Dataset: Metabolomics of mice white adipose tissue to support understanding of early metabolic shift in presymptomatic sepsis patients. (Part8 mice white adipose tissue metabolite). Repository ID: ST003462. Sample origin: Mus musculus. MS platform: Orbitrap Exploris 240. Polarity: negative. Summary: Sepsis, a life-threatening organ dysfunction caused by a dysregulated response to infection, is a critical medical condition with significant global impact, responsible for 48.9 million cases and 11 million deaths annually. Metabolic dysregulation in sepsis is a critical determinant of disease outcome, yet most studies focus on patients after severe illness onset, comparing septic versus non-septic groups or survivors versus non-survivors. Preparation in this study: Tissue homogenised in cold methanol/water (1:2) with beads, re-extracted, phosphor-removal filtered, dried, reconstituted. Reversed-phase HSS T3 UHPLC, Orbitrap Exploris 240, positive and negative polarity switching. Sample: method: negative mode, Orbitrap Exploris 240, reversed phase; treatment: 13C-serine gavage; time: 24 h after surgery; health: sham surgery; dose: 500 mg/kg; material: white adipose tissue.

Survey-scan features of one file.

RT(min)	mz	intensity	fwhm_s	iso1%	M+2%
0.07	221.947	1.1e6	12	-	-
0.07	177.957	5.8e5	12	-	-
0.08	145.931	2.2e6	47	-	-
0.09	102.949	6.4e5	5	-	-
0.10	190.928	1.2e6	28	-	-
0.10	231.932	5.8e5	59	-	-
0.10	336.859	4.8e5	16	11	-
0.10	180.900	3.5e5	28	-	-
0.11	187.942	4.9e5	58	-	-
0.12	146.939	1.8e6	28	-	-
0.13	98.907	3.5e5	7	-	-
0.18	132.868	1.8e6	25	-	-
0.22	102.949	6.3e5	28	-	-
0.23	134.865	1.7e6	24	-	-
0.23	136.863	5.4e5	24	-	-
0.24	155.874	8.0e5	25	-	-
0.26	157.872	5.1e5	25	-	-
0.28	170.941	3.1e5	54	-	-
0.59	102.949	3.1e5	5	-	-
0.61	215.868	1.8e6	41	-	-
0.61	125.873	1.6e6	19	-	-
0.61	217.866	1.2e6	41	-	-
0.61	127.870	1.0e6	36	-	-
0.61	137.899	6.0e5	50	-	-
0.67	102.949	3.2e5	4	-	-
0.71	207.837	4.9e5	34	-	-
0.75	102.949	3.1e5	5	-	-
0.77	125.873	1.3e6	4	-	-
0.83	125.873	1.4e6	5	-	-
0.85	205.840	5.1e5	39	-	-
0.91	102.949	4.3e5	4	-	-
0.92	235.926	2.6e6	61	5	-
0.92	145.931	2.4e6	15	2	-
0.92	225.897	2.2e6	47	3	32
0.92	135.902	1.9e6	58	-	-
0.92	198.936	1.1e6	53	-	-
0.92	137.899	5.8e5	10	2	-
0.92	68.996	3.6e5	22	-	-
0.92	239.903	3.4e5	8	-	-
0.92	126.881	3.4e5	7	-	-
0.92	136.910	3.4e5	11	-	-
0.93	197.902	6.4e5	48	-	-
0.94	125.873	1.2e6	6	-	-
0.94	127.870	6.9e5	6	-	-
0.96	162.839	3.9e5	7	-	-
0.96	160.842	3.7e5	7	-	-
1.00	135.902	1.6e6	4	-	-
1.02	174.956	1.4e7	3	4	1
1.02	158.978	4.1e6	3	11	15
1.02	146.961	3.1e6	3	2	1
1.02	288.936	1.9e6	3	15	14
1.02	272.959	1.4e6	3	25	21
1.02	304.914	1.3e6	2	-	-
1.02	207.931	1.1e6	56	3	-
1.02	418.894	4.8e5	3	19	17
1.02	114.989	4.8e5	3	15	18
1.02	320.886	4.0e5	5	7	16
1.02	402.917	3.9e5	3	26	-
1.02	434.870	3.4e5	3	10	13
1.02	178.949	3.3e5	3	-	-
1.05	625.187	4.5e5	3	28	-
1.06	68.996	4.1e5	6	-	-
1.06	102.949	3.6e5	3	-	-
1.09	112.986	2.3e7	3	2	-
1.09	248.960	5.5e6	3	-	-
1.09	164.957	3.1e6	3	-	-
1.09	264.934	3.0e6	3	-	-
1.09	180.973	2.9e6	3	2	-
1.09	128.960	2.8e6	3	-	-
1.09	316.948	2.2e6	3	-	-
1.09	332.922	2.2e6	3	-	-
1.09	254.926	1.9e6	3	-	-
1.09	322.914	9.0e5	3	-	-
1.09	196.947	7.9e5	3	-	-
1.09	384.935	7.2e5	3	-	-
1.10	96.970	8.7e6	4	-	-
1.10	78.959	1.7e6	6	-	-
1.11	102.957	1.7e6	3	-	-
1.11	140.012	1.1e6	3	-	-
1.11	154.928	7.8e5	2	-	-
1.11	273.038	6.0e5	4	-	-
1.11	104.954	5.4e5	3	-	-
1.12	160.842	3.2e7	3	2	96
1.12	164.836	1.0e7	3	2	11
1.12	158.847	1.9e6	3	-	-
1.12	94.925	1.7e6	2	-	-
1.12	259.022	1.5e6	6	-	-
1.12	229.012	1.5e6	5	4	-
1.12	171.006	1.2e6	3	-	-
1.12	174.840	4.5e5	2	-	-
1.12	147.030	3.9e5	5	-	-
1.12	132.946	3.1e5	3	-	-
1.12	218.034	3.0e5	3	-	-
1.13	197.808	1.1e8	3	2	45
1.13	195.811	9.1e7	3	2	1
1.13	124.007	2.0e7	2	2	4
1.13	201.802	1.1e7	3	2	7
1.13	193.816	5.3e6	3	-	-
1.13	132.030	2.3e6	3	-	-
1.13	132.868	1.8e6	8	-	-
1.13	181.966	1.5e6	3	-	-
1.13	225.062	9.9e5	3	9	-
1.13	104.035	9.2e5	3	-	-
1.13	191.020	6.8e5	5	-	-
1.13	183.963	5.8e5	2	-	-
1.13	193.035	4.7e5	4	-	-
1.13	179.056	3.4e5	3	-	-
1.14	202.079	2.4e6	4	18	-
1.14	110.985	1.4e6	3	-	-
1.14	271.004	1.2e6	3	-	-
1.14	154.062	1.1e6	3	-	-
1.14	249.022	9.0e5	3	-	-
1.14	131.046	4.7e5	3	-	-
1.15	207.837	2.1e6	4	-	-
1.15	205.840	1.9e6	5	-	-
1.15	161.850	8.5e5	4	-	-
1.15	178.815	7.6e5	3	-	-
1.15	176.817	5.3e5	2	-	-
1.15	168.043	3.4e5	3	-	-
1.15	180.813	3.2e5	3	-	-
1.16	214.049	1.7e6	3	6	-
1.16	163.847	7.8e5	5	-	-
1.16	209.834	6.6e5	5	-	-
1.16	136.863	5.9e5	8	-	-
1.16	228.064	3.0e5	3	-	-
1.17	134.865	1.5e6	10	-	-
1.17	125.873	6.9e5	5	-	-
1.17	255.822	5.7e5	3	-	-
1.17	271.827	5.6e5	3	-	-
1.17	273.824	5.4e5	3	-	-
1.17	235.850	4.7e5	3	-	-
1.17	257.819	4.7e5	3	-	-
1.17	127.870	3.7e5	5	-	-
1.17	217.866	3.1e5	3	-	-
1.19	324.094	1.3e6	3	12	-
1.19	215.869	4.9e5	3	-	-
1.20	145.062	4.4e6	3	7	-
1.20	195.051	1.9e6	3	8	-
1.20	187.861	1.6e6	3	-	-
1.20	189.858	9.9e5	3	-	-
1.20	127.051	3.6e5	3	-	-
1.20	141.868	3.0e5	3	-	-
1.21	118.051	1.3e6	3	4	-
1.22	302.101	1.0e7	3	9	2
1.22	231.932	9.7e6	5	-	-
1.22	187.942	7.9e6	5	-	-
1.22	242.080	4.8e6	3	7	2
1.22	245.043	3.1e6	3	7	-
1.22	188.942	7.6e5	5	18	-
1.22	173.104	7.4e5	3	7	-
1.22	165.041	4.5e5	3	9	-
1.22	219.062	4.5e5	3	-	-
1.22	185.947	4.3e5	5	-	-
1.22	143.952	3.9e5	5	-	-
1.23	146.046	1.0e7	3	8	1
1.23	232.931	1.2e6	5	15	2
1.23	403.149	9.1e5	3	14	-
1.23	179.056	9.0e5	5	8	-
1.23	128.035	7.8e5	3	9	-
1.23	151.077	7.3e5	3	6	-
1.23	68.996	6.3e5	5	-	-
1.23	89.024	5.7e5	3	-	-
1.23	229.937	5.6e5	5	3	13
1.23	157.931	5.1e5	5	-	-
1.23	102.056	4.0e5	3	-	-
1.23	233.930	3.0e5	5	7	-
1.24	300.040	8.7e5	3	11	4
1.24	367.105	8.3e5	4	19	-
1.24	135.030	3.8e5	4	12	-
1.24	323.079	3.3e5	2	-	-
1.25	126.905	6.8e6	3	-	-
1.25	215.033	2.9e6	4	9	32
1.25	224.804	2.6e6	3	-	-
1.25	226.801	1.9e6	3	-	-
1.25	316.739	1.8e6	3	-	-
1.25	318.737	7.7e5	3	-	-
1.25	235.942	3.4e5	4	-	-
1.25	228.799	3.3e5	3	-	-
1.26	197.808	2.3e6	2	-	-
1.26	195.811	1.8e6	2	-	-
1.26	303.921	1.2e6	3	8	61
1.26	199.805	1.1e6	2	-	-
1.26	68.996	8.2e5	3	-	-
1.26	339.898	5.3e5	3	8	93
1.26	275.054	5.1e5	3	20	30
1.26	244.877	3.4e5	2	-	-
1.27	293.049	4.0e5	5	11	-
1.28	89.024	6.1e5	6	4	-
1.28	203.068	4.3e5	3	-	-
1.32	160.842	3.0e6	9	2	98
1.32	205.840	1.2e6	4	2	99
1.32	164.836	9.5e5	9	-	-
1.32	215.869	9.1e5	6	2	-
1.32	125.873	8.8e5	5	3	67
1.32	161.850	4.8e5	5	-	-
1.32	163.847	4.6e5	5	-	-
1.32	209.834	4.0e5	4	-	-
1.33	197.808	2.7e6	4	2	46
1.33	195.811	2.2e6	4	2	-
1.33	273.911	1.6e6	4	7	60
1.34	334.076	1.6e6	4	13	4
1.34	380.924	5.1e5	3	13	87
1.34	344.948	5.0e5	3	12	62
1.34	257.819	4.3e5	5	-	-
1.34	219.846	3.0e5	6	-	-
1.35	256.059	3.6e6	4	10	30
1.35	185.022	3.2e6	3	5	1
1.35	309.887	1.5e6	3	5	62
1.35	345.864	5.8e5	3	6	87
1.35	255.822	4.4e5	5	-	-
1.35	283.078	4.3e5	5	12	-
1.35	406.112	3.2e5	3	21	-
1.37	215.905	1.1e6	3	3	64
1.37	179.928	3.6e5	3	-	-
1.38	300.040	1.2e6	3	9	4
1.38	132.868	1.2e6	15	-	-
1.38	134.865	1.1e6	15	-	-
1.38	68.996	9.8e5	4	-	-
1.38	136.863	3.8e5	15	-	-
1.40	215.160	7.4e5	3	9	-
1.40	126.881	3.6e5	5	-	-
1.40	152.120	3.5e5	3	-	-
1.40	206.104	3.4e5	3	-	-
1.43	217.866	7.7e5	3	-	-
1.43	197.808	5.5e5	4	-	-
1.43	205.840	5.0e5	4	-	-
1.43	227.895	3.8e5	3	-	-
1.46	377.086	5.4e5	4	16	27
1.46	341.109	5.1e5	5	15	4
1.46	387.115	3.7e5	5	-	-
1.47	256.059	2.8e6	3	11	31
1.47	334.076	2.0e6	3	13	3
1.47	160.062	5.3e5	3	7	-
1.47	220.083	4.9e5	3	9	-
1.47	68.996	4.6e5	3	-	-
1.47	283.078	4.6e5	3	13	-
1.48	344.947	3.9e5	5	12	63
1.52	155.874	1.1e6	3	-	-
1.52	178.978	8.5e5	17	-	-
1.52	157.872	8.0e5	3	-	-
1.52	183.848	4.5e5	3	-	-
1.53	225.897	6.5e5	15	4	-
1.53	135.902	5.3e5	9	3	32
1.53	445.053	3.7e5	2	-	-
1.54	302.055	1.1e6	3	-	-
1.55	88.040	3.2e6	3	3	-
1.55	425.081	2.7e6	2	18	13
1.55	130.062	1.0e6	3	-	-
1.55	189.088	6.2e5	2	6	-
1.56	226.996	9.3e6	4	8	33
1.56	305.013	5.9e6	5	10	3
1.56	112.986	4.7e6	5	2	-
1.56	173.009	4.6e6	3	8	1
1.56	99.009	2.2e6	3	5	-
1.56	129.019	1.1e6	3	5	-
1.56	191.020	1.0e6	3	7	-
1.56	142.999	7.7e5	3	7	-
1.56	111.009	7.7e5	3	7	-
1.56	247.094	6.1e5	3	-	-
1.56	208.986	5.8e5	3	-	-
1.56	68.996	5.8e5	5	-	-
1.56	287.002	5.5e5	4	13	-
1.56	71.014	4.5e5	3	-	-
1.56	85.029	3.1e5	3	-	-
1.57	347.025	1.5e6	3	17	5
1.57	365.036	7.9e5	3	16	-
1.57	254.015	6.6e5	5	8	-
1.57	102.949	3.2e5	7	-	-
1.60	315.885	7.8e5	7	7	55
1.60	166.018	7.8e5	3	4	4
1.61	133.014	2.4e6	3	7	-
1.64	160.842	4.7e5	5	-	-
1.64	162.839	4.6e5	4	3	-
1.74	215.869	1.6e6	10	2	63
1.74	125.873	1.5e6	9	2	60
1.74	225.897	1.5e6	10	-	-
1.74	235.926	1.5e6	27	5	-
1.74	135.902	1.2e6	10	2	31
1.74	207.837	7.1e5	9	-	-
1.74	205.840	7.1e5	9	-	-
1.74	227.894	4.9e5	10	3	-
1.74	207.931	4.7e5	26	3	-
1.74	100.934	3.7e5	3	-	-
1.74	197.902	3.6e5	10	-	-
1.81	145.931	1.3e6	12	3	1
1.81	68.996	6.3e5	6	-	-
1.81	322.045	3.8e5	3	11	-
1.84	332.068	1.3e6	3	12	-
1.84	260.994	9.6e5	3	-	-
1.84	262.002	3.1e5	3	9	8
1.84	217.004	3.1e5	3	-	-
1.85	160.842	4.9e5	14	3	99
1.86	206.973	8.1e5	29	6	-
1.89	323.029	1.2e6	3	10	-
1.90	203.104	3.6e5	3	-	-
1.93	178.978	8.6e5	29	-	-
1.96	317.937	1.1e6	4	10	64
1.96	327.966	6.7e5	4	10	29
1.96	337.994	4.2e5	4	10	-
1.97	132.868	6.0e5	28	-	-
1.97	134.865	5.0e5	18	-	-
2.05	215.868	1.7e6	6	-	-
2.05	125.873	1.5e6	6	3	60
2.05	135.902	1.2e6	14	1	-
2.05	217.866	1.1e6	6	2	18
2.05	207.837	7.5e5	6	-	-
2.05	205.840	6.9e5	6	-	-
2.05	100.934	4.9e5	3	-	-
2.05	197.902	4.1e5	11	-	-
2.08	243.968	2.6e6	4	11	3
2.08	173.962	4.4e5	3	-	-
2.08	171.947	3.4e5	12	-	-
2.09	187.042	2.8e6	4	12	3
2.09	186.046	7.1e5	4	6	46
2.09	68.996	6.0e5	7	-	-
2.09	202.079	4.0e5	4	-	-
2.09	227.937	3.6e5	4	10	-
2.09	229.952	3.2e5	4	-	-
2.11	89.024	3.8e7	3	6	1
2.11	231.967	2.9e6	5	6	3
2.11	232.976	5.4e5	4	-	-
2.11	231.099	4.7e5	3	-	-
2.11	188.949	3.7e5	5	6	14
2.11	313.004	3.5e5	4	-	-
2.11	268.978	3.2e5	4	8	10
2.13	178.920	6.8e5	6	3	29
2.21	125.873	6.5e5	4	-	-
2.25	306.050	1.5e6	5	9	1
2.30	191.020	3.6e5	6	9	-
2.34	178.978	8.5e5	140	-	-
2.34	292.966	4.4e5	3	-	-
2.35	162.839	3.7e5	4	3	-
2.42	100.934	3.9e5	6	-	-
2.48	306.077	2.1e6	4	14	14
2.48	68.996	6.0e5	7	-	-
2.51	111.020	4.2e5	4	5	-
2.60	125.873	1.5e6	15	-	-
2.60	127.870	9.1e5	15	-	-
2.60	100.934	7.8e5	3	-	-
2.60	129.936	3.6e5	9	7	-
2.62	128.035	3.4e5	5	6	-
2.62	262.929	3.3e5	5	8	30
2.67	68.996	3.1e5	7	-	-
2.72	89.024	4.4e5	28	-	-
2.77	135.902	1.6e6	28	-	-
2.78	127.870	9.1e5	12	-	-
2.81	125.873	1.5e6	12	-	-
2.86	145.931	1.6e6	76	-	-
3.00	125.873	1.3e6	4	-	-
3.09	68.996	3.5e5	11	-	-
3.20	125.873	1.4e6	14	-	-
3.20	100.934	3.6e5	8	-	-
3.29	125.873	1.4e6	12	-	-
3.32	68.996	3.5e5	4	-	-
3.34	132.868	4.2e5	22	-	-
3.34	242.078	3.7e5	5	11	-
3.34	134.865	3.5e5	14	-	-
3.37	68.996	3.2e5	7	-	-
3.46	215.868	1.7e6	80	-	-
3.46	217.866	1.1e6	80	2	18
3.46	127.870	9.3e5	53	-	-
3.46	205.840	5.7e5	26	-	-
3.46	207.837	5.5e5	26	-	-
3.46	137.899	4.9e5	74	-	-
3.61	100.934	6.8e5	4	-	-
3.61	129.936	3.5e5	14	-	-
3.76	165.005	6.2e5	4	7	-
3.78	167.021	1.9e6	7	5	-
3.81	68.996	4.1e5	24	-	-
3.84	275.010	5.6e5	4	-	-
3.85	68.996	4.5e5	9	-	-
3.86	132.868	4.4e5	28	-	-
3.86	134.865	3.4e5	28	-	-
3.97	225.897	2.0e6	91	3	33
3.97	135.902	1.7e6	64	1	-
3.97	197.902	5.3e5	91	-	-
4.00	145.931	2.0e6	34	-	-
4.02	275.044	4.0e5	6	-	-
4.02	102.949	3.2e5	3	-	-
4.03	380.224	1.9e6	4	16	3
4.03	285.073	1.9e6	6	-	-
4.03	426.230	1.2e6	4	19	3
4.03	68.996	5.6e5	4	-	-
4.03	286.081	5.5e5	4	8	7
4.03	379.218	5.3e5	3	-	-
4.03	241.083	3.9e5	4	-	-
4.03	276.052	3.5e5	4	8	36
4.03	521.382	3.3e5	3	22	5
4.04	425.224	3.4e5	3	-	-
4.05	284.066	3.1e5	5	-	-
4.11	125.873	1.3e6	7	2	62
4.11	207.837	4.9e5	7	-	-
4.11	205.840	4.4e5	6	-	-
4.13	215.868	1.6e6	7	2	64
4.14	235.926	2.7e6	21	5	-
4.14	225.897	2.4e6	7	3	32
4.14	135.902	2.0e6	20	1	32
4.14	207.931	8.4e5	18	-	-
4.14	197.902	5.0e5	7	-	-
4.19	145.931	3.0e6	18	2	1
